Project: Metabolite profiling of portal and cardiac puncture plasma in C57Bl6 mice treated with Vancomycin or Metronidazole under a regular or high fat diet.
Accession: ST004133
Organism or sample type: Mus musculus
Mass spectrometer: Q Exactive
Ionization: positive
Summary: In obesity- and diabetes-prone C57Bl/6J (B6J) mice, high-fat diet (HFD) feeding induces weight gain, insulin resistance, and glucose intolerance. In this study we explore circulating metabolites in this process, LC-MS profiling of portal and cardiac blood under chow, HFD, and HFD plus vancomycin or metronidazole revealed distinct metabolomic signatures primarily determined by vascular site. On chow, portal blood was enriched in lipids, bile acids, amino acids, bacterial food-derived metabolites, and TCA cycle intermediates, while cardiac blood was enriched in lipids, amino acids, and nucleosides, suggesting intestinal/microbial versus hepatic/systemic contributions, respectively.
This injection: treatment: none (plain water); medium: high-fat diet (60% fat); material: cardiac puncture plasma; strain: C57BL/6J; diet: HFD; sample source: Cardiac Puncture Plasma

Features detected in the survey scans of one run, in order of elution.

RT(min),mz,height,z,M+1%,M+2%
1.92,149.095,3.1e5,-,-,-
1.92,462.264,2.9e5,-,-,-
1.92,331.173,2.6e5,-,-,-
1.92,345.142,2.5e5,-,-,-
1.92,254.145,2.4e5,-,-,-
1.92,160.144,2.3e5,-,-,-
1.92,101.023,2.3e5,-,-,-
1.92,178.085,2.2e5,-,-,-
1.93,253.118,2.5e6,1,11,-
1.93,289.162,2.2e6,1,17,-
1.93,301.116,1.9e6,1,20,-
1.93,480.275,1.9e6,1,33,-
1.93,234.132,1.9e6,-,-,-
1.93,402.085,1.8e6,-,-,-
1.93,333.142,1.7e6,1,21,-
1.93,498.285,1.7e6,1,37,-
1.93,668.453,1.5e6,1,38,-
1.93,700.565,1.2e6,1,60,16
1.93,784.658,9.7e5,1,57,-
1.93,380.334,9.1e5,-,-,-
1.93,280.173,8.6e5,-,-,-
1.93,306.189,6.8e5,-,-,-
1.93,242.145,6.6e5,-,-,-
1.93,708.445,6.1e5,1,45,-
1.93,424.360,5.7e5,-,-,-
1.93,782.642,5.7e5,1,46,-
1.93,756.626,5.0e5,1,63,-
1.93,193.158,4.7e5,-,-,-
1.93,215.163,4.7e5,-,-,-
1.93,242.210,4.4e5,-,-,-
1.93,734.571,4.4e5,-,-,-
1.93,718.576,4.1e5,-,-,-
1.93,346.145,3.9e5,-,-,-
1.93,198.075,3.7e5,-,-,-
1.93,226.106,3.6e5,-,-,-
1.93,212.090,3.5e5,-,-,-
1.93,249.131,3.4e5,-,-,-
1.93,390.135,3.4e5,-,-,-
1.93,285.129,3.2e5,-,-,-
1.93,783.583,3.1e5,-,-,-
1.93,377.168,3.1e5,-,-,-
1.93,167.046,3.1e5,-,-,-
1.93,716.560,3.0e5,-,-,-
1.93,229.178,2.6e5,-,-,-
1.93,235.152,2.5e5,-,-,-
1.93,205.142,2.4e5,-,-,-
1.93,154.085,2.4e5,-,-,-
1.93,698.549,2.2e5,-,-,-
1.93,164.106,2.0e5,-,-,-
1.93,179.142,2.0e5,-,-,-
1.93,214.179,2.4e6,1,11,-
1.93,76.272,2.3e6,-,-,-
1.93,243.121,1.9e6,1,14,-
1.93,263.147,1.9e6,1,16,-
1.93,153.090,1.8e6,-,-,-
1.93,559.170,1.6e6,1,26,-
1.93,244.189,1.4e6,1,16,-
1.93,76.271,1.2e6,-,-,-
1.93,226.179,1.1e6,1,18,-
1.93,167.069,9.8e5,-,-,-
1.93,181.025,9.3e5,-,-,-
1.93,76.384,7.6e5,-,-,-
1.93,499.054,7.1e5,-,-,-
1.93,436.230,6.6e5,-,-,-
1.93,755.553,6.2e5,1,46,-
1.93,344.094,4.6e5,-,-,-
1.93,261.131,4.3e5,-,-,-
1.93,256.225,4.2e5,-,-,-
1.93,452.391,4.1e5,-,-,-
1.93,347.157,3.9e5,-,-,-
1.93,342.064,3.9e5,-,-,-
1.93,219.158,3.9e5,-,-,-
1.93,508.204,3.7e5,-,-,-
1.93,152.070,3.6e5,-,-,-
1.93,358.109,3.5e5,-,-,-
1.93,76.382,3.3e5,-,-,-
1.93,370.058,3.2e5,-,-,-
1.93,359.121,3.0e5,-,-,-
1.93,212.163,2.9e5,-,-,-
1.93,405.126,2.8e5,-,-,-
1.93,252.142,2.7e5,-,-,-
1.93,101.059,2.7e5,-,-,-
1.93,353.229,2.5e5,-,-,-
1.93,102.709,2.5e5,-,-,-
1.93,175.147,2.4e5,-,-,-
1.93,673.280,2.4e5,-,-,-
1.93,503.048,2.4e5,-,-,-
1.93,360.161,2.0e5,-,-,-
1.93,458.308,1.9e5,-,-,-
1.94,394.219,2.6e6,1,23,-
1.94,347.219,1.1e6,1,24,-
1.94,361.137,9.8e5,-,-,-
1.94,386.140,5.6e5,-,-,-
1.94,302.230,5.5e5,-,-,-
1.94,288.215,4.7e5,-,-,-
1.94,326.303,4.3e5,-,-,-
1.94,150.090,4.2e5,-,-,-
1.94,482.402,3.5e5,-,-,-
1.94,300.287,3.4e5,-,-,-
1.94,511.346,3.3e5,-,-,-
1.94,416.200,3.2e5,-,-,-
1.94,223.987,2.9e5,-,-,-
1.94,172.169,2.8e5,-,-,-
1.94,190.143,2.7e5,-,-,-
1.94,278.158,2.6e5,-,-,-
1.94,468.386,2.6e5,-,-,-
1.94,174.956,2.6e5,-,-,-
1.94,115.075,2.5e5,-,-,-
1.94,201.147,2.1e5,-,-,-
1.94,279.091,2.0e5,-,-,-
1.94,183.077,2.0e5,-,-,-
1.94,171.614,2.0e5,-,-,-
1.94,472.224,1.9e5,-,-,-
1.94,145.049,1.8e5,-,-,-
1.94,316.246,1.7e5,-,-,-
1.94,246.058,1.2e6,1,13,-
1.94,209.116,9.3e5,-,-,-
1.94,198.051,6.9e5,-,-,-
1.94,211.168,5.2e5,-,-,-
1.94,232.042,4.5e5,-,-,-
1.94,258.057,3.9e5,-,-,-
1.94,287.194,3.7e5,-,-,-
1.94,244.225,3.0e5,-,-,-
1.94,265.080,2.7e5,-,-,-
1.94,496.418,2.6e5,-,-,-
1.94,256.189,2.6e5,-,-,-
1.94,230.101,2.4e5,-,-,-
1.94,159.101,2.0e5,-,-,-
1.94,169.121,2.0e5,-,-,-
1.94,197.152,1.9e5,-,-,-
1.94,324.287,1.7e5,-,-,-
1.95,158.026,1.4e6,-,-,-
1.95,131.533,9.8e5,-,-,-
1.95,71.085,8.2e5,-,-,-
1.95,111.020,7.3e5,-,-,-
1.95,140.999,4.8e5,-,-,-
1.95,242.173,2.4e5,-,-,-
1.95,198.148,1.9e5,-,-,-
1.95,204.075,1.9e5,-,-,-
1.95,417.182,1.9e5,-,-,-
1.95,76.039,1.7e5,-,-,-
1.95,274.199,4.1e5,-,-,-
1.95,332.328,3.5e5,-,-,-
1.95,344.225,3.0e5,-,-,-
1.95,216.194,3.0e5,-,-,-
1.95,84.080,2.4e5,-,-,-
1.95,279.230,2.2e5,-,-,-
1.95,172.132,1.8e5,-,-,-
1.95,187.132,1.7e5,-,-,-
1.95,83.060,8.8e5,-,-,-
1.95,87.080,4.7e5,-,-,-
1.95,112.017,3.5e5,-,-,-
1.95,224.184,2.5e5,-,-,-
1.96,105.090,4.3e5,-,-,-
1.96,682.121,3.1e5,-,-,-
1.96,131.117,1.9e5,-,-,-
1.96,304.297,4.6e5,1,30,-
1.96,130.049,2.5e5,-,-,-
1.96,683.127,2.4e5,-,-,-
1.97,207.158,1.5e6,1,14,-
1.97,73.064,1.7e5,-,-,-
1.97,131.106,2.3e5,-,-,-
1.97,170.117,1.7e5,-,-,-
1.98,269.184,3.9e5,1,20,22
1.98,140.106,3.7e5,-,-,-
1.98,132.101,2.1e5,-,-,-
1.98,240.151,1.8e5,-,-,-
1.98,244.062,8.4e5,-,-,-
1.98,262.178,3.5e5,-,-,-
1.98,206.065,3.3e5,-,-,-
1.98,463.853,1.7e5,-,-,-
1.99,286.210,6.5e5,1,20,-
1.99,283.173,3.8e5,-,-,-
1.99,232.068,2.9e5,-,-,-
1.99,145.060,2.0e5,-,-,-
1.99,274.076,9.7e5,1,9,-
1.99,300.199,5.8e5,-,-,-
1.99,79.021,5.4e5,-,-,-
1.99,174.050,3.2e5,-,-,-
1.99,250.054,2.7e5,-,-,-
1.99,219.021,2.4e5,-,-,-
1.99,133.085,2.0e5,-,-,-
1.99,182.018,1.8e5,-,-,-
2.00,713.060,1.4e6,1,12,79
2.00,338.047,1.2e6,-,-,-
2.00,711.063,1.1e6,1,12,-
2.00,446.051,8.3e5,-,-,-
2.00,444.054,7.6e5,-,-,-
2.00,336.050,6.6e5,-,-,-
2.00,717.054,6.3e5,-,-,-
2.00,256.174,5.4e5,-,-,-
2.00,497.057,4.7e5,-,-,-
2.00,179.039,3.7e5,-,-,-
2.00,217.055,3.7e5,-,-,-
2.00,177.042,3.5e5,-,-,-
2.00,450.045,2.3e5,-,-,-
2.00,707.069,1.7e5,-,-,-
2.01,448.048,4.9e5,-,-,-
2.01,342.042,3.9e5,-,-,-
2.01,442.056,3.0e5,-,-,-
2.01,283.048,3.0e5,-,-,-
2.01,287.042,2.9e5,-,-,-
2.01,719.052,2.6e5,-,-,-
2.01,340.044,1.0e6,-,-,-
2.01,709.066,5.9e5,-,-,-
2.01,285.045,4.5e5,-,-,-
2.01,391.050,3.2e5,-,-,-
2.01,393.047,3.2e5,-,-,-
2.01,495.060,1.7e5,-,-,-
2.02,102.127,4.6e5,-,-,-
2.02,74.096,2.1e6,-,-,-
2.03,74.096,2.4e6,-,-,-
2.03,350.251,2.4e5,-,-,-
2.05,232.153,1.6e6,1,12,-
2.05,163.132,7.4e5,-,-,-
2.05,370.352,4.3e5,1,11,-
2.05,171.064,2.1e5,-,-,-
2.05,318.225,2.1e5,-,-,-
2.05,690.612,1.8e5,1,54,-
2.05,74.096,2.1e6,-,-,-
2.05,186.980,2.2e5,-,-,-
2.06,86.096,2.4e5,-,-,-
2.07,130.060,5.3e5,-,-,-
2.07,460.266,3.4e5,1,37,-
2.07,85.039,2.5e5,-,-,-
2.08,250.986,3.4e5,-,-,-
2.09,369.349,1.3e6,-,-,-
2.10,240.179,1.7e5,-,-,-
2.19,624.442,2.8e5,1,41,-
2.21,187.125,1.7e5,-,-,-
2.23,206.101,3.0e5,-,-,-
2.24,289.162,5.7e5,1,16,-
2.24,333.188,5.0e5,1,19,-
2.24,269.173,4.5e5,-,-,-
2.24,189.075,1.8e5,-,-,-
2.24,271.152,2.3e6,1,16,-
2.24,253.141,3.5e5,-,-,-
2.26,144.981,3.7e5,-,-,-
2.26,146.979,2.8e5,-,-,-
2.27,306.189,2.8e5,-,-,-
2.28,373.127,3.4e5,1,7,-
2.28,313.160,1.9e6,1,16,-
2.28,336.235,1.3e6,1,18,-
2.28,389.151,2.8e5,1,21,-
2.29,171.148,6.2e5,-,-,-
2.29,371.121,3.1e5,-,-,-
2.29,372.124,1.7e6,-,-,-
2.29,253.118,6.0e5,-,-,-
2.29,149.059,4.4e5,-,-,-
2.29,226.106,3.0e5,-,-,-
2.30,121.064,2.9e5,-,-,-
2.30,220.116,2.2e6,1,10,-
2.30,234.132,1.4e6,1,10,-
2.30,188.099,1.0e6,1,9,-
2.30,299.144,3.6e5,-,-,-
2.30,322.220,3.5e5,-,-,-
2.30,163.074,3.1e5,-,-,-
2.30,380.334,3.0e5,1,24,-
2.31,277.162,1.9e6,1,15,-
2.31,155.069,1.7e6,1,9,-
2.31,137.059,1.3e6,1,11,-
2.31,159.064,1.3e6,1,6,-
2.31,315.131,8.1e5,1,21,-
2.31,141.054,5.6e5,-,-,-
2.31,81.069,3.4e5,-,-,-
2.31,278.158,2.8e5,-,-,-
2.31,344.093,2.5e5,-,-,-
2.31,109.064,2.1e5,-,-,-
2.31,195.075,1.8e5,-,-,-
2.31,373.137,1.8e5,-,-,-
2.31,333.142,2.4e6,1,19,-
2.31,173.116,1.9e6,1,10,-
2.31,141.090,1.5e6,1,7,-
2.31,248.147,1.5e6,-,-,-
2.31,225.111,1.1e6,1,16,10
2.31,261.131,7.0e5,1,12,-
2.31,256.225,5.6e5,1,20,-
2.31,150.090,5.6e5,-,-,-
2.31,137.095,5.0e5,-,-,-
2.31,135.080,3.9e5,-,-,-
2.31,113.059,3.8e5,-,-,-
2.31,190.143,3.8e5,-,-,-
2.31,127.075,3.7e5,-,-,-
2.31,181.085,3.4e5,-,-,-
2.31,258.204,2.6e5,-,-,-
2.31,360.161,2.4e5,-,-,-
2.31,540.231,2.4e5,-,-,-
2.31,172.169,2.2e5,-,-,-
2.31,459.256,1.9e5,-,-,-
2.31,205.106,1.9e5,-,-,-
2.31,152.070,1.9e5,-,-,-
2.31,416.201,1.8e5,-,-,-
2.31,441.245,1.8e5,-,-,-
2.31,391.147,1.7e5,-,-,-
2.31,363.152,1.7e5,-,-,-
2.31,559.170,1.4e6,1,31,7
2.31,211.168,1.3e6,1,12,-
2.31,155.106,1.2e6,1,12,-
2.31,193.158,1.0e6,1,17,-
2.31,273.251,6.9e5,1,22,-
2.31,87.080,5.8e5,-,-,-
2.31,242.210,5.5e5,-,-,-
2.31,95.085,5.2e5,-,-,-
2.31,105.090,5.1e5,-,-,-
2.31,197.153,4.8e5,-,-,-
2.31,175.147,4.4e5,-,-,-
2.31,438.376,3.7e5,1,27,-
2.31,167.106,3.5e5,-,-,-
2.31,328.318,3.4e5,-,-,-
2.31,377.168,3.3e5,1,27,-
2.31,326.303,3.2e5,-,-,-
2.31,265.080,3.0e5,-,-,-
2.31,358.109,2.9e5,-,-,-
2.31,303.178,2.7e5,-,-,-
2.31,109.101,2.4e5,-,-,-
2.31,105.069,2.2e5,-,-,-
2.31,164.106,2.2e5,-,-,-
2.31,466.407,2.1e5,-,-,-
2.31,250.176,2.0e5,-,-,-
2.31,386.140,1.9e5,-,-,-
2.31,386.226,1.7e5,-,-,-
2.32,166.085,3.6e5,-,-,-
2.32,179.142,3.3e5,-,-,-
2.32,300.287,3.3e5,-,-,-
2.32,191.127,2.9e5,-,-,-
2.32,279.230,2.8e5,-,-,-
2.32,73.064,2.0e5,-,-,-
2.32,345.142,1.8e5,-,-,-
2.32,153.090,1.4e6,1,11,-
2.32,285.129,1.4e6,1,14,-
2.32,346.145,6.0e5,1,18,-
2.32,452.391,4.2e5,1,23,-
2.32,200.163,3.5e5,-,-,-
2.32,249.151,2.0e5,-,-,-
2.32,161.131,1.8e5,-,-,-
2.33,226.179,2.0e6,1,14,-
2.33,246.058,8.2e5,1,13,-
2.33,131.106,4.0e5,-,-,-
2.33,217.161,3.3e5,-,-,-
2.33,218.153,1.9e5,-,-,-
2.33,177.090,1.6e6,1,11,-
2.33,224.184,5.5e5,-,-,-
2.33,159.101,3.3e5,-,-,-
2.33,149.095,2.7e5,-,-,-
2.33,253.103,2.0e5,-,-,-
2.34,195.101,2.1e6,1,14,-
2.34,308.204,1.0e6,1,16,-
2.34,253.052,5.1e5,-,-,-
2.34,279.091,4.4e5,-,-,-
2.34,370.059,3.1e5,-,-,-
2.34,276.178,1.2e6,1,15,-
2.34,230.174,6.4e5,1,12,-
2.34,212.163,5.6e5,1,13,-
2.34,232.068,4.5e5,-,-,-
2.35,145.060,1.7e5,-,-,-
2.35,249.031,6.4e5,1,15,-
2.35,424.360,4.1e5,1,33,-
2.35,244.225,3.9e5,1,12,-
2.35,210.111,2.3e5,-,-,-
2.36,139.075,8.7e5,-,-,-
2.37,212.091,2.3e5,-,-,-
2.37,342.064,6.2e5,1,12,-
2.37,203.076,5.6e5,-,-,-
2.37,191.106,5.3e5,1,16,-
2.37,198.148,4.1e5,1,16,-
2.37,149.026,3.7e5,-,-,-
2.37,128.045,3.7e5,-,-,-
2.37,274.076,1.6e6,-,-,-
2.37,242.173,3.1e5,-,-,-
2.37,186.148,2.3e5,-,-,-
2.38,361.136,1.2e6,-,-,-
2.38,216.158,7.3e5,-,-,-
2.39,302.230,5.3e5,1,19,-
2.40,377.193,2.1e5,-,-,-
2.40,174.050,5.7e5,1,7,-
2.40,217.055,5.6e5,-,-,-
2.40,209.116,4.6e5,-,-,-
2.40,399.175,2.1e5,-,-,-
2.41,172.132,6.7e5,1,9,-
2.41,362.140,2.1e5,-,-,-
2.42,184.132,4.0e5,-,-,-
2.44,288.215,7.1e5,1,19,-
2.44,219.021,3.6e5,1,11,-
2.45,137.070,1.9e5,-,-,-
2.45,202.143,5.0e5,-,-,-
2.46,370.352,2.0e5,-,-,-
2.46,173.164,1.9e5,-,-,-
2.47,223.987,3.4e5,-,-,-
2.47,272.184,4.2e5,-,-,-
2.47,256.189,2.0e5,-,-,-
2.47,287.185,1.7e5,-,-,-
2.48,332.252,4.8e5,-,-,-
2.48,269.184,3.8e5,-,-,-
2.49,274.199,7.8e5,-,-,-
2.49,128.106,2.9e5,-,-,-
2.50,132.101,2.4e6,1,7,-
2.50,216.194,1.1e6,1,12,-
2.50,170.117,8.5e5,1,10,-
2.50,144.981,2.4e5,-,-,-
2.51,259.061,2.0e5,-,-,-
